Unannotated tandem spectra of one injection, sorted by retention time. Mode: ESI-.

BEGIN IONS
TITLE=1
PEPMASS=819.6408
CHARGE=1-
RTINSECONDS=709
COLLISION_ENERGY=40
759.622 46
700.769 13
627.522 100
617.727 16
601.749 15
580.964 15
524.530 17
301.775 31
127.940 18
69.057 14
END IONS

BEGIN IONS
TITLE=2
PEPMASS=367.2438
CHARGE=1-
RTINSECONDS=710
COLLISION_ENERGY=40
365.153 43
309.175 68
301.786 100
271.819 47
235.254 51
218.973 43
175.013 43
116.149 47
61.987 97
60.890 42
END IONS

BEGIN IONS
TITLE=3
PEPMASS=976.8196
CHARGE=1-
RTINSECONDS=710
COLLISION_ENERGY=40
617.038 91
353.152 86
311.167 98
308.257 100
END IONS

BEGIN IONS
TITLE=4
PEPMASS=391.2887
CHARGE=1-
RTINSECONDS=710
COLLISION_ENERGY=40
301.793 5
59.013 100
END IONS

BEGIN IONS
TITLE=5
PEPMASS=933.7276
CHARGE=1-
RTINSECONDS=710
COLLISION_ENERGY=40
873.703 28
741.608 100
301.801 29
263.841 6
249.138 6
131.074 6
99.987 5
76.874 8
72.889 7
END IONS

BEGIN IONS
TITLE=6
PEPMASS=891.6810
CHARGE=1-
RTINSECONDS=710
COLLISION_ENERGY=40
831.658 52
741.607 42
699.559 83
528.055 18
328.227 19
301.781 100
END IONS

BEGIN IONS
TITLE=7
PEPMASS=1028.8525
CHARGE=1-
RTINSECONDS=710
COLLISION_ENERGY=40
1023.602 61
865.485 56
658.989 52
620.632 66
594.465 66
338.917 57
301.794 100
127.001 55
END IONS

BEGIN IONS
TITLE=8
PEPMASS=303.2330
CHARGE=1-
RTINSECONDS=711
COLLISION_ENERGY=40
303.233 100
133.079 7
END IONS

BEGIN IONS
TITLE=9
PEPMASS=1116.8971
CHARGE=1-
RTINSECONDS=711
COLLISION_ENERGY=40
1056.876 100
545.858 6
504.917 6
432.309 6
372.080 5
330.194 5
302.857 7
301.803 11
141.037 6
END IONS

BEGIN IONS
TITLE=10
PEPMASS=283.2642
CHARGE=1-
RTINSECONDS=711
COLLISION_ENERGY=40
283.264 100
END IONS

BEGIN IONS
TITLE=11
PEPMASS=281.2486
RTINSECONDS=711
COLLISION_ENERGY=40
281.248 100
END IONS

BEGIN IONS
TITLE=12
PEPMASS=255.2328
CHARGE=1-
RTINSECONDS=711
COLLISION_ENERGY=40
255.233 100
255.170 1
END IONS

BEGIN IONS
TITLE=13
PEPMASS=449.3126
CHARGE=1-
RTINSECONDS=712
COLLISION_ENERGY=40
322.336 100
301.780 99
183.132 96
83.044 82
END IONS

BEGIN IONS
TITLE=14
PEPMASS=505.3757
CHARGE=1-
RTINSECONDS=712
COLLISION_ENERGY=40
445.355 7
59.013 100
END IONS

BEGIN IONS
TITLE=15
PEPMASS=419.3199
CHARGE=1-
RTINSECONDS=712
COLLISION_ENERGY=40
337.241 30
301.798 18
255.234 24
152.844 15
118.881 15
59.013 100
END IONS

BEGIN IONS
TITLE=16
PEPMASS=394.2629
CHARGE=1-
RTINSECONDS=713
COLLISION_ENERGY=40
312.171 43
309.174 43
301.780 25
187.928 13
183.012 17
96.960 14
87.941 14
81.056 15
61.987 100
59.013 52
END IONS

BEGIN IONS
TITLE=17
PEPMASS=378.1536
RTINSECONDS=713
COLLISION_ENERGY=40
378.155 55
301.796 15
293.177 22
236.105 37
221.154 44
220.146 25
61.987 100
END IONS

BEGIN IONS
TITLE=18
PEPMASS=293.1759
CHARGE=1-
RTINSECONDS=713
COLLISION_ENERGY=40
293.177 61
290.758 3
249.185 14
236.105 74
221.154 100
221.129 3
220.147 50
205.123 7
193.159 37
192.115 17
177.092 7
136.088 20
96.959 34
79.956 8
71.013 8
61.987 2
END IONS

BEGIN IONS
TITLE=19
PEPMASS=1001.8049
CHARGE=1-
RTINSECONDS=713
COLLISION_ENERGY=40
941.785 100
923.782 5
771.404 4
687.489 8
561.963 4
432.510 4
301.790 7
108.114 3
END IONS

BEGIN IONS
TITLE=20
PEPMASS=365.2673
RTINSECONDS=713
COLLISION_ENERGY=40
365.268 21
301.787 9
297.153 8
288.162 6
283.264 100
111.964 5
59.013 17
END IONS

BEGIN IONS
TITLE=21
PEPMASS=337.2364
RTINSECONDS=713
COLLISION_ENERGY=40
337.240 12
301.789 8
255.233 100
105.045 7
96.959 26
91.890 7
86.025 6
59.012 17
55.995 5
END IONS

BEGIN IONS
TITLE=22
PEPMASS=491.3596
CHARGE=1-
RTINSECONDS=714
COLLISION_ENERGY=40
344.378 35
301.791 100
234.578 35
72.499 36
56.847 35
END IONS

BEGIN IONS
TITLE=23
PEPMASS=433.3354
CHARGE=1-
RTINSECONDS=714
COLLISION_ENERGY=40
301.812 10
301.772 9
192.438 5
111.639 4
96.693 4
69.330 4
59.013 100
END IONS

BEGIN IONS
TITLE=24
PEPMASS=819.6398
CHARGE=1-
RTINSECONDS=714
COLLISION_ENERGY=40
759.612 45
627.524 100
301.815 19
301.773 41
266.950 9
253.800 8
244.872 10
END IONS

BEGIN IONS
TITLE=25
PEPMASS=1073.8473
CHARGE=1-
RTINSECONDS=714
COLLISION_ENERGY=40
1015.780 6
1013.821 100
997.793 24
941.786 18
759.537 8
655.629 6
347.104 7
332.687 6
305.674 7
301.791 10
112.915 6
END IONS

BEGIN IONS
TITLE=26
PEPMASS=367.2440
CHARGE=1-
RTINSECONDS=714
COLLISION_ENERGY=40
309.171 70
301.805 89
239.064 47
140.919 53
92.086 53
87.042 45
83.082 47
61.987 100
52.905 47
END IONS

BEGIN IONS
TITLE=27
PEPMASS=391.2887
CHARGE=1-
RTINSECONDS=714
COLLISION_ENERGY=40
301.812 2
301.770 3
59.013 100
END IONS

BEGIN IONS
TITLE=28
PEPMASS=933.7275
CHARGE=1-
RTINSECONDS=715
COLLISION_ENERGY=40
873.705 26
741.608 100
544.344 8
422.785 8
316.771 8
301.783 15
128.934 8
END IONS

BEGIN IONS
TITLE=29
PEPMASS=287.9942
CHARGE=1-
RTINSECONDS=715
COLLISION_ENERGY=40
227.973 10
203.972 7
167.157 3
158.938 5
61.987 3
59.013 100
END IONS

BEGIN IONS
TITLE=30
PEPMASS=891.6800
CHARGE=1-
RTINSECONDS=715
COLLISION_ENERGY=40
831.665 73
745.954 28
741.607 100
699.558 96
589.715 29
323.747 25
END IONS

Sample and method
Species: Homo sapiens; Rickettsia parkeri
MS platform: Thermo Q Exactive HF hybrid Orbitrap
Study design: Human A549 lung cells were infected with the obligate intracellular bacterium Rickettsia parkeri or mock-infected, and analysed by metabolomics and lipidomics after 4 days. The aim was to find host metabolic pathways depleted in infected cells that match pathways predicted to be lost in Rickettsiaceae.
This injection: material: A549 cells; time: 4 days; treatment: Rickettsia parkeri infection; strain: A549
Project: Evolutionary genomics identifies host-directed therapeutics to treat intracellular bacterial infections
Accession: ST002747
